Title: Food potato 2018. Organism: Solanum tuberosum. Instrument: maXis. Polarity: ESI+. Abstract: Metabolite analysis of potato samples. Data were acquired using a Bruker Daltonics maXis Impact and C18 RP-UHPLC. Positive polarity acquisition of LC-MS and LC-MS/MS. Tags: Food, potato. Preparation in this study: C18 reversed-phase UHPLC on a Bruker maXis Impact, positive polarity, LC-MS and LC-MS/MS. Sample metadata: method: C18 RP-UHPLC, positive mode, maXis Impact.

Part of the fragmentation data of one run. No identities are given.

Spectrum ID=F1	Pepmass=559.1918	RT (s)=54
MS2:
188.070 / 100; 205.097 / 28;
189.074 / 13; 146.060 / 12
$$$$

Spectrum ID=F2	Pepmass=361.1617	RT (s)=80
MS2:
302.113 / 100; 361.166 / 59;
163.122 / 36; 260.066 / 35;
163.046 / 31; 160.076 / 28;
135.044 / 26; 359.174 / 20;
132.081 / 19; 111.044 / 19;
148.073 / 18; 205.095 / 17;
136.075 / 16; 233.129 / 14;
299.142 / 13; 246.117 / 13;
203.078 / 12; 303.124 / 12;
215.117 / 12; 345.149 / 12;
175.085 / 12; 187.085 / 12
$$$$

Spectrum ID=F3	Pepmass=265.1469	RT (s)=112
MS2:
177.054 / 100; 145.028 / 85;
117.033 / 22; 149.060 / 18;
123.043 / 13; 178.056 / 8;
146.029 / 6; 222.110 / 4
$$$$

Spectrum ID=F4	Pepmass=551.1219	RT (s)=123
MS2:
163.039 / 100; 429.069 / 18;
411.059 / 16; 164.042 / 12;
195.111 / 11; 145.028 / 8;
273.027 / 6; 430.075 / 6;
135.043 / 6; 231.014 / 5;
393.050 / 5; 405.071 / 5
$$$$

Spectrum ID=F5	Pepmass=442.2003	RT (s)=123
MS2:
163.038 / 100; 222.111 / 23;
367.268 / 21; 293.184 / 17;
129.138 / 10; 135.043 / 8;
145.027 / 7; 368.273 / 5;
164.042 / 5; 265.157 / 5;
112.112 / 5; 223.116 / 4
$$$$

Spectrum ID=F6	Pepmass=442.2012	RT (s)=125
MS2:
163.038 / 100; 222.111 / 24;
293.185 / 22; 367.268 / 15;
129.139 / 13; 145.028 / 9;
164.042 / 9; 291.169 / 6;
135.043 / 5; 112.113 / 5;
294.192 / 4; 220.099 / 4
$$$$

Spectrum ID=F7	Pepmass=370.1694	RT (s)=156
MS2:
163.039 / 100; 159.101 / 28;
120.081 / 25; 145.027 / 15;
166.085 / 13; 141.017 / 10;
135.043 / 9; 177.110 / 6;
207.112 / 5; 121.074 / 5;
175.085 / 5; 207.064 / 5;
85.066 / 5; 164.044 / 5
$$$$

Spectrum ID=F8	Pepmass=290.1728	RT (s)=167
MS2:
215.069 / 100; 153.017 / 94;
290.173 / 72; 124.112 / 67;
149.022 / 63; 107.049 / 36;
216.072 / 18; 243.063 / 16;
93.070 / 16; 147.043 / 10;
197.059 / 10; 169.064 / 9;
135.043 / 9; 121.028 / 8;
119.048 / 8; 154.020 / 8;
150.025 / 6; 167.032 / 6;
139.038 / 6; 271.059 / 6;
242.056 / 5; 125.115 / 5
$$$$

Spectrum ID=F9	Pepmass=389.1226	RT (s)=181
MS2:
130.049 / 100; 241.033 / 65;
253.031 / 59; 84.045 / 57;
355.076 / 51; 213.998 / 48;
270.060 / 38; 238.089 / 37;
129.064 / 26; 222.069 / 25;
196.055 / 22; 199.070 / 20;
177.032 / 17; 252.050 / 16;
192.102 / 14; 197.061 / 13;
254.038 / 13; 224.073 / 12;
211.069 / 12; 181.058 / 11;
255.051 / 11; 112.038 / 10
$$$$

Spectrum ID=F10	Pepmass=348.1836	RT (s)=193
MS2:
123.043 / 100; 222.111 / 68;
293.184 / 24; 165.053 / 10;
223.114 / 8; 124.046 / 7;
112.112 / 5; 137.059 / 5
$$$$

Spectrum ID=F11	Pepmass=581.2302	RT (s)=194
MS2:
147.043 / 100; 271.058 / 35;
173.126 / 30; 293.099 / 29;
289.136 / 25; 579.250 / 16;
578.247 / 15; 579.292 / 15;
581.228 / 12; 148.048 / 11;
120.080 / 10; 129.102 / 9;
110.069 / 8; 165.103 / 8;
175.117 / 7; 290.137 / 7;
127.038 / 7; 450.183 / 7;
201.126 / 6; 272.064 / 6;
564.200 / 6; 391.152 / 6
$$$$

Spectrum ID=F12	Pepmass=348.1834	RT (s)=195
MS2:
123.043 / 100; 222.110 / 64;
293.184 / 17; 223.112 / 11;
124.046 / 9; 165.055 / 9;
112.111 / 7; 129.137 / 6;
137.058 / 6; 144.079 / 5;
146.058 / 5; 346.210 / 4
$$$$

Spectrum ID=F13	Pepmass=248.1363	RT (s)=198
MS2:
147.077 / 100; 202.132 / 78;
148.085 / 34; 248.137 / 29;
146.069 / 27; 160.086 / 25;
133.072 / 12; 174.080 / 11;
203.138 / 10; 145.074 / 9;
187.109 / 8; 121.073 / 7;
188.117 / 7; 161.091 / 6;
175.118 / 5; 175.084 / 5;
159.080 / 5; 170.078 / 5;
132.071 / 5; 149.106 / 5;
135.089 / 5; 229.127 / 5
$$$$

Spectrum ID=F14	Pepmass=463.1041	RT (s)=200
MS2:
271.058 / 100; 177.051 / 28;
147.043 / 26; 272.060 / 19;
461.240 / 19; 120.080 / 16;
460.239 / 11; 136.073 / 11;
145.027 / 10; 461.199 / 10;
110.071 / 10; 321.070 / 10;
393.169 / 10; 277.114 / 9;
148.072 / 9; 447.228 / 9;
119.047 / 9; 444.209 / 8;
229.113 / 8; 129.099 / 8;
222.095 / 8; 403.167 / 8
$$$$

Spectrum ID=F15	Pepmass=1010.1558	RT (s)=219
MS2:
1010.158 / 100; 110.071 / 69;
324.129 / 50; 209.102 / 41;
271.058 / 36; 159.090 / 28;
181.107 / 22; 147.043 / 20;
293.102 / 19; 306.117 / 17;
130.064 / 16; 120.079 / 12;
991.396 / 12; 1005.909 / 12;
991.896 / 12; 175.107 / 11;
1006.151 / 11; 887.256 / 10;
966.629 / 10; 325.131 / 9;
991.644 / 9; 318.140 / 9
$$$$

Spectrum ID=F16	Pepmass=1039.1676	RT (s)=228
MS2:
249.096 / 100; 435.159 / 96;
1037.662 / 79; 221.102 / 66;
320.134 / 36; 1037.412 / 29;
159.090 / 21; 436.161 / 20;
175.107 / 14; 250.100 / 12;
271.058 / 11; 120.080 / 11;
130.064 / 10; 1019.155 / 10;
110.072 / 10; 1033.910 / 10;
292.138 / 9; 1033.408 / 9;
994.639 / 9; 1039.167 / 8;
994.388 / 8; 261.120 / 8
$$$$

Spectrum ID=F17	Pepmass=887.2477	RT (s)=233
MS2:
271.057 / 100; 272.060 / 18;
725.200 / 17; 433.108 / 14;
884.486 / 11; 887.250 / 7;
726.201 / 6; 885.488 / 6;
434.112 / 4
$$$$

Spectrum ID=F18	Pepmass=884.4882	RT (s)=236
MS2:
884.489 / 100; 271.056 / 17;
253.191 / 3; 725.199 / 3;
433.107 / 3; 414.331 / 2;
129.054 / 2; 272.059 / 2;
147.063 / 2; 271.202 / 1;
866.480 / 1; 396.320 / 1;
726.203 / 1; 882.505 / 1;
867.485 / 1; 114.090 / 1
$$$$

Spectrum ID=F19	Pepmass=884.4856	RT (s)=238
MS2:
884.487 / 100; 271.055 / 14;
253.191 / 3; 725.197 / 3;
433.107 / 2; 414.329 / 2;
129.053 / 2; 147.064 / 2;
272.059 / 2; 383.324 / 2;
271.201 / 1; 396.321 / 1;
85.028 / 1; 866.480 / 1;
726.203 / 1; 882.469 / 1;
145.047 / 1; 415.337 / 1;
114.090 / 1; 254.198 / 1
$$$$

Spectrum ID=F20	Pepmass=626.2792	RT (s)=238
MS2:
623.021 / 100; 624.023 / 29;
540.999 / 11; 279.034 / 8;
383.325 / 7; 261.022 / 4;
321.045 / 4; 622.018 / 4
$$$$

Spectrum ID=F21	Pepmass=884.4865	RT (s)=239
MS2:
884.486 / 100; 271.055 / 30;
725.196 / 6; 253.191 / 4;
433.107 / 4; 272.058 / 4;
147.062 / 3; 414.330 / 3;
129.052 / 2; 271.201 / 2;
726.200 / 2; 866.477 / 1;
85.028 / 1; 114.090 / 1
$$$$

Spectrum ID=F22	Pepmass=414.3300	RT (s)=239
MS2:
414.329 / 100; 253.188 / 29;
271.201 / 24; 396.317 / 19;
157.099 / 15; 147.112 / 8;
397.317 / 7; 109.099 / 5;
159.112 / 5; 124.110 / 5;
412.216 / 5; 163.116 / 4;
275.113 / 4; 119.084 / 4
$$$$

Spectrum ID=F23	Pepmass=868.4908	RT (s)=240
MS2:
866.475 / 100; 868.485 / 22
$$$$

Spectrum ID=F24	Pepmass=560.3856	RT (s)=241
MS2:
558.370 / 100; 560.383 / 41
$$$$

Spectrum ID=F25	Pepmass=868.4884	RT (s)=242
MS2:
868.489 / 100; 866.473 / 8
$$$$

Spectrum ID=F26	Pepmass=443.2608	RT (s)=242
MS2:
398.334 / 100; 399.337 / 31;
400.340 / 4; 85.028 / 4
$$$$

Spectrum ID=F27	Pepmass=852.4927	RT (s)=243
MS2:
852.494 / 100; 850.477 / 19
$$$$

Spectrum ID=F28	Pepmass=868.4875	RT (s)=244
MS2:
868.487 / 100; 866.473 / 1
$$$$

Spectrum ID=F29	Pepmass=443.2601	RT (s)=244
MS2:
398.333 / 100; 399.336 / 31;
129.052 / 5; 85.028 / 5
$$$$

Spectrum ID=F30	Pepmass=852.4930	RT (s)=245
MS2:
852.494 / 100; 850.477 / 2
$$$$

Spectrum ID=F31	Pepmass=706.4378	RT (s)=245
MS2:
706.437 / 100; 704.421 / 9;
362.199 / 1; 245.123 / 1
$$$$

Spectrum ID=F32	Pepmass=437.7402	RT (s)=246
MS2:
398.333 / 100; 399.334 / 29;
85.028 / 17; 129.052 / 11;
400.337 / 6; 98.094 / 5;
71.050 / 4
$$$$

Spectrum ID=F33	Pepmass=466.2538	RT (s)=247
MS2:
398.333 / 100; 399.339 / 24;
227.028 / 15; 111.041 / 14;
209.016 / 13; 83.048 / 13;
98.983 / 11; 81.070 / 8;
145.046 / 8; 164.993 / 7;
380.322 / 7; 151.010 / 6;
137.129 / 6; 152.988 / 5;
317.678 / 4; 85.028 / 4;
97.026 / 4
$$$$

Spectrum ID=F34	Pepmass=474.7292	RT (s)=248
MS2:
398.333 / 100; 399.337 / 35;
98.983 / 18; 209.016 / 10;
164.990 / 10; 111.041 / 10;
243.020 / 8; 473.197 / 6;
145.043 / 5; 97.027 / 5
$$$$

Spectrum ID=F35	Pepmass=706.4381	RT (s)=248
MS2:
706.437 / 100; 704.421 / 11;
129.100 / 1
$$$$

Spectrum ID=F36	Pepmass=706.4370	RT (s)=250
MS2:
706.437 / 100; 704.422 / 1
$$$$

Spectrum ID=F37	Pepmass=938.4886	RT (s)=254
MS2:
938.486 / 100; 894.502 / 7;
163.055 / 6; 271.055 / 6;
325.099 / 5; 145.044 / 4;
935.457 / 4; 129.100 / 4;
895.510 / 4; 936.468 / 4;
147.040 / 4; 120.077 / 3;
383.320 / 3; 935.961 / 3;
896.497 / 3; 136.073 / 2;
235.200 / 2; 218.141 / 2;
293.094 / 2; 344.186 / 2;
478.291 / 2; 936.364 / 2
$$$$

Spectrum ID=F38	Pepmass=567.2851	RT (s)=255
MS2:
120.078 / 100; 166.083 / 51;
136.072 / 40; 110.069 / 29;
193.091 / 24; 217.128 / 20;
237.130 / 14; 121.082 / 12;
129.099 / 10; 86.094 / 10;
253.086 / 9; 72.081 / 8;
103.052 / 8; 350.212 / 8;
194.095 / 7; 474.233 / 7;
84.078 / 7; 244.115 / 6;
167.084 / 6; 322.213 / 5;
166.057 / 5; 226.114 / 5
$$$$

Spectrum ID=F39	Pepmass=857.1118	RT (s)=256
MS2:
857.112 / 100; 129.099 / 53;
853.495 / 52; 218.145 / 36;
854.499 / 29; 120.077 / 19;
245.123 / 19; 344.188 / 18;
744.356 / 14; 491.254 / 14;
821.473 / 14; 217.127 / 11;
744.860 / 11; 193.092 / 10;
242.181 / 9; 817.893 / 9;
201.118 / 9; 604.333 / 8;
686.380 / 8; 478.291 / 8;
818.390 / 7; 822.476 / 6
$$$$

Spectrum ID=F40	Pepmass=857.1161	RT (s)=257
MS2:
853.493 / 100; 857.114 / 80;
129.099 / 57; 218.144 / 54;
854.494 / 50; 344.185 / 24;
245.121 / 23; 821.472 / 21;
744.356 / 20; 120.078 / 19;
217.127 / 17; 491.251 / 16;
817.890 / 15; 744.857 / 15;
818.396 / 12; 84.080 / 12;
855.496 / 11; 478.290 / 11;
242.179 / 10; 331.226 / 10;
193.092 / 10; 86.094 / 9
$$$$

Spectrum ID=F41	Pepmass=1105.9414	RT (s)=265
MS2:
116.068 / 100; 1105.938 / 37;
217.128 / 33; 1092.440 / 32;
187.140 / 28; 245.122 / 26;
1097.445 / 23; 86.095 / 21;
1101.695 / 20; 143.115 / 18;
1085.433 / 18; 1093.189 / 18;
1092.939 / 17; 1101.188 / 17;
263.131 / 17; 70.064 / 16;
1084.930 / 16; 1101.947 / 15;
1084.677 / 15; 136.073 / 15;
360.185 / 15; 1101.430 / 14
$$$$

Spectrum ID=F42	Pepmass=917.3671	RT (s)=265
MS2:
116.068 / 100; 86.096 / 28;
120.078 / 23; 136.072 / 23;
217.129 / 19; 263.132 / 16;
271.055 / 13; 187.139 / 13;
143.116 / 12; 913.958 / 12;
130.062 / 12; 360.184 / 12;
129.099 / 10; 903.151 / 10;
145.048 / 9; 255.226 / 9;
163.057 / 9; 245.122 / 8;
890.142 / 7; 185.088 / 7;
903.557 / 7; 906.755 / 6
$$$$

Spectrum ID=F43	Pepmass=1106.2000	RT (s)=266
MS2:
116.068 / 100; 1092.436 / 30;
217.128 / 29; 245.121 / 27;
187.138 / 25; 136.073 / 24;
1101.182 / 24; 1106.198 / 23;
1092.682 / 22; 1092.192 / 20;
1085.437 / 18; 1101.688 / 17;
1101.451 / 17; 1092.937 / 16;
1085.691 / 16; 86.094 / 15;
263.133 / 15; 360.180 / 14;
1101.946 / 14; 1097.201 / 14;
1091.932 / 14; 1084.695 / 13
$$$$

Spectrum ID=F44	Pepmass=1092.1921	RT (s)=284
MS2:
116.068 / 100; 1092.197 / 40;
229.150 / 37; 187.140 / 26;
86.096 / 24; 136.072 / 19;
120.078 / 19; 237.117 / 9;
143.113 / 9; 159.073 / 8;
117.072 / 7; 1088.188 / 7;
1063.677 / 6; 1063.930 / 6;
1087.946 / 6; 215.135 / 6;
1059.433 / 5; 1087.693 / 5;
230.153 / 5; 1063.419 / 5;
177.098 / 5; 1059.180 / 5
$$$$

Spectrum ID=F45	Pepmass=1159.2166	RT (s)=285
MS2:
116.068 / 100; 229.146 / 47;
136.072 / 30; 86.095 / 28;
120.079 / 17; 187.141 / 12;
1154.961 / 12; 143.115 / 11;
1154.710 / 7; 230.156 / 6;
127.037 / 6; 215.137 / 6;
1145.467 / 6; 1145.712 / 6;
1149.962 / 6; 1150.455 / 6;
74.061 / 6; 117.074 / 5;
272.154 / 5; 1154.464 / 5;
1159.226 / 5; 1149.710 / 5
$$$$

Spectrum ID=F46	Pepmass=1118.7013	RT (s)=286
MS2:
116.068 / 100; 229.149 / 46;
136.073 / 26; 1113.952 / 23;
86.096 / 23; 1118.698 / 21;
187.140 / 20; 120.078 / 15;
1114.202 / 14; 1113.692 / 14;
1114.438 / 10; 1114.701 / 10;
237.117 / 10; 1104.954 / 10;
117.070 / 9; 1109.441 / 8;
1114.953 / 8; 143.115 / 7;
215.135 / 7; 1105.434 / 7;
1109.204 / 6; 1113.448 / 6
$$$$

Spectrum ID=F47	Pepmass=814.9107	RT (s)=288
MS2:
120.079 / 100; 229.113 / 98;
276.128 / 60; 357.169 / 52;
570.277 / 47; 375.177 / 45;
326.166 / 45; 258.101 / 37;
183.109 / 29; 425.230 / 29;
405.167 / 29; 358.127 / 29;
522.243 / 29; 185.159 / 28;
230.111 / 25; 327.196 / 25;
165.097 / 25; 118.083 / 24;
538.308 / 22; 213.156 / 21;
244.088 / 21; 247.124 / 21
$$$$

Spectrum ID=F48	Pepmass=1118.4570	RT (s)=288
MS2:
116.068 / 100; 229.150 / 38;
136.072 / 35; 86.095 / 23;
187.140 / 22; 1113.950 / 18;
120.078 / 17; 1118.449 / 15;
1114.197 / 15; 1113.696 / 13;
237.116 / 11; 215.132 / 10;
1114.458 / 10; 117.070 / 8;
1105.450 / 8; 143.114 / 8;
1105.191 / 7; 1104.953 / 6;
1114.954 / 6; 230.155 / 6;
1114.705 / 6; 1113.452 / 5
$$$$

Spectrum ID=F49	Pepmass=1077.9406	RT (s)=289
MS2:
116.068 / 100; 1077.941 / 92;
229.150 / 37; 86.095 / 26;
136.072 / 24; 187.140 / 19;
120.078 / 17; 1049.426 / 15;
1049.176 / 12; 1049.675 / 10;
237.118 / 9; 143.115 / 8;
1048.924 / 8; 1049.924 / 7;
1073.687 / 7; 1073.435 / 7;
1073.941 / 6; 117.071 / 6;
215.135 / 6; 230.153 / 5;
1050.180 / 5; 1045.173 / 4
$$$$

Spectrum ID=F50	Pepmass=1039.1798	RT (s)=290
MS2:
177.098 / 100; 120.078 / 60;
116.068 / 54; 205.093 / 34;
229.148 / 30; 306.139 / 27;
237.117 / 27; 136.073 / 15;
288.124 / 13; 234.140 / 12;
187.141 / 10; 362.233 / 10;
1039.175 / 9; 265.110 / 8;
129.100 / 7; 423.193 / 7;
178.100 / 6; 70.065 / 6;
86.094 / 5; 475.309 / 5;
334.135 / 5; 121.082 / 4
$$$$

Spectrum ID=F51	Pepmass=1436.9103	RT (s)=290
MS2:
1436.917 / 100; 229.149 / 44;
116.069 / 35; 1398.564 / 22;
1398.894 / 18; 1398.226 / 14;
187.139 / 14; 1399.230 / 13;
86.095 / 12; 1399.572 / 11;
1430.919 / 10; 136.073 / 9;
1360.868 / 8; 1431.252 / 7;
272.152 / 7; 215.132 / 6;
1397.900 / 6; 1430.581 / 5;
1360.542 / 5; 120.078 / 5;
1399.897 / 5; 1400.559 / 5
$$$$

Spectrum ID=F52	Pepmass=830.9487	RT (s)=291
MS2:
120.078 / 100; 116.068 / 66;
177.098 / 66; 237.119 / 54;
229.148 / 25; 205.093 / 21;
136.071 / 19; 86.095 / 18;
178.101 / 16; 187.141 / 14;
234.139 / 10; 238.121 / 9;
129.099 / 7; 362.126 / 7;
121.083 / 5
$$$$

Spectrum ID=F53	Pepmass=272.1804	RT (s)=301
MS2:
195.133 / 100; 151.145 / 26;
109.099 / 25; 149.131 / 23;
139.072 / 22; 137.093 / 17;
167.139 / 17; 191.139 / 9;
125.094 / 8; 135.078 / 8;
107.083 / 8; 111.079 / 7;
193.154 / 6; 196.139 / 6;
255.150 / 6; 153.087 / 5;
123.114 / 4; 175.145 / 4
$$$$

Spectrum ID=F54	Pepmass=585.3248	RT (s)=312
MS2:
371.210 / 100; 216.118 / 87;
585.324 / 56; 202.104 / 35;
123.115 / 29; 324.212 / 25;
372.209 / 18; 217.123 / 9;
558.003 / 8; 331.180 / 7;
159.061 / 7; 325.207 / 7;
115.037 / 7; 397.225 / 5;
242.135 / 5
$$$$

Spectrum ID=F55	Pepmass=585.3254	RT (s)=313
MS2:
216.119 / 100; 585.327 / 20;
217.121 / 13; 159.060 / 10;
123.114 / 9; 558.001 / 6;
176.087 / 6; 124.118 / 6
$$$$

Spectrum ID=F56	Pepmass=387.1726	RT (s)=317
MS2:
105.068 / 100; 121.062 / 20;
106.072 / 14; 93.070 / 8;
103.052 / 5; 119.046 / 4
$$$$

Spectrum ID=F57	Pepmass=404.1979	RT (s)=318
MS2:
121.063 / 100; 105.068 / 97;
119.047 / 22; 93.069 / 15;
129.052 / 11; 111.043 / 10;
147.062 / 9; 106.071 / 9;
122.066 / 5; 83.049 / 5
$$$$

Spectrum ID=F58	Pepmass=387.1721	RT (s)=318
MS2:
105.068 / 100; 121.062 / 18;
106.071 / 10; 93.069 / 6;
119.047 / 5
$$$$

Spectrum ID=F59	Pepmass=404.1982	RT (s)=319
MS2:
105.068 / 100; 121.063 / 89;
119.047 / 22; 93.069 / 17;
129.052 / 13; 111.043 / 10;
106.071 / 9; 147.062 / 8;
122.065 / 8
$$$$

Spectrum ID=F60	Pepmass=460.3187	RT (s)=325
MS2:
280.258 / 100; 281.262 / 13;
262.247 / 12; 250.246 / 9
$$$$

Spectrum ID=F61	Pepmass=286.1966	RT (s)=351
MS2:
195.134 / 100; 151.144 / 33;
109.099 / 27; 149.129 / 27;
139.071 / 17; 167.140 / 15;
137.093 / 15; 135.077 / 13;
196.140 / 10; 269.171 / 8;
95.085 / 8; 193.154 / 7;
191.140 / 6; 111.077 / 6;
107.085 / 6; 125.093 / 5;
123.114 / 5; 177.122 / 5;
175.144 / 4
$$$$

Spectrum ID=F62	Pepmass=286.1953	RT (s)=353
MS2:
195.133 / 100; 151.146 / 37;
167.140 / 31; 109.100 / 25;
149.130 / 25; 139.075 / 21;
135.077 / 16; 193.156 / 14;
137.092 / 13; 191.138 / 12;
107.085 / 10; 125.094 / 8;
269.164 / 7; 153.086 / 7;
196.134 / 6; 121.098 / 5;
95.080 / 4; 150.135 / 4;
135.115 / 4
$$$$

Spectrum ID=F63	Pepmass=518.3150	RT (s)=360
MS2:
184.070 / 100; 518.315 / 19;
104.105 / 17; 124.997 / 8;
185.073 / 5; 500.306 / 4
$$$$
